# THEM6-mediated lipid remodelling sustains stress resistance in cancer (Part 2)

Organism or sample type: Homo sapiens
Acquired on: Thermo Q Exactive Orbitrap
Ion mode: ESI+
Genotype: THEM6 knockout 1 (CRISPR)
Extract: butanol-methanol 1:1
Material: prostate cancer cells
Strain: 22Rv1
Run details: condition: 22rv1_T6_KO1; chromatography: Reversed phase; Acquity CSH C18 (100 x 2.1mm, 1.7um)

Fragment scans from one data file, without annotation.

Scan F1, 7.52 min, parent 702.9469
184.073:100

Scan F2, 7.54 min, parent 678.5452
73.752:3
123.242:3
149.315:2
184.073:100
195.337:3

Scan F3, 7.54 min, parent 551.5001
71.086:22
74.970:15
87.901:16
93.969:15
95.085:18
97.101:23
142.865:15
211.006:18
277.909:15
539.052:17
551.498:100

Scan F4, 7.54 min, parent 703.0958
184.073:100

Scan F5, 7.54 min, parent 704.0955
86.096:2
184.073:100

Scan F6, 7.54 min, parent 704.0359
86.096:2
184.073:100
185.076:4

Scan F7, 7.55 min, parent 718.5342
184.073:100
185.077:2

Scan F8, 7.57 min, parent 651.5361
53.062:9
55.055:13
59.061:12
67.054:12
79.055:18
95.085:13
97.101:11
112.970:11
131.086:15
165.939:11
336.659:13
380.112:11
651.530:100

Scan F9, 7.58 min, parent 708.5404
86.096:2
184.073:100
185.077:26
186.078:12
708.545:4

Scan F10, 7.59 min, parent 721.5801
87.120:2
131.148:2
184.073:100

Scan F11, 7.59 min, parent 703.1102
184.073:100

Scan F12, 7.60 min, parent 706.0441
184.073:100

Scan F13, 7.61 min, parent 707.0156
184.073:100
185.077:4

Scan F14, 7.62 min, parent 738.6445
86.096:2
184.073:100

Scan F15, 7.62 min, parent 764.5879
184.073:100
706.538:10

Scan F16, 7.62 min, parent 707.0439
86.096:2
184.073:100
185.077:5

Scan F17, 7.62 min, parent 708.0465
184.073:100
185.077:18
186.078:3

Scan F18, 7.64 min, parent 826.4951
86.097:4
146.982:22
184.073:100
523.470:11
545.450:23
669.449:26
728.520:36

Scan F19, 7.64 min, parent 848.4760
69.975:7
86.096:16
146.982:60
180.985:10
329.720:10
458.389:10
523.467:16
545.451:38
669.448:79
686.369:11
728.523:100
753.827:13

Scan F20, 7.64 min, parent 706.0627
184.073:100

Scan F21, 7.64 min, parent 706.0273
86.096:2
184.073:100

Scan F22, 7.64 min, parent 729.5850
86.096:6
146.982:19
184.073:100
524.476:6
546.458:11
670.449:8

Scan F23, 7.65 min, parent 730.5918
86.096:3
146.982:3
184.073:100
185.077:12

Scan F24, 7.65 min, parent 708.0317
86.096:2
184.073:100
185.077:17

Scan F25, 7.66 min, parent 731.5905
86.096:2
184.073:100
185.077:4

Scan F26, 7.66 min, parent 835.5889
115.994:4
137.910:4
184.073:100
185.077:27
186.077:19
651.532:52
716.233:4
721.051:4
732.698:5
766.764:4

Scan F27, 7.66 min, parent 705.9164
184.073:100

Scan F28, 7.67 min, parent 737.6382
86.096:2
184.073:100

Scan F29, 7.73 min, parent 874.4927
86.097:13
115.872:6
116.146:6
146.982:38
245.290:6
310.286:5
549.486:12
571.471:42
641.555:6
660.369:7
695.459:57
754.535:100

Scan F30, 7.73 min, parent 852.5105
86.096:14
146.982:52
184.073:29
192.066:6
249.079:7
393.455:8
405.926:7
549.486:12
571.467:57
695.462:64
754.538:100
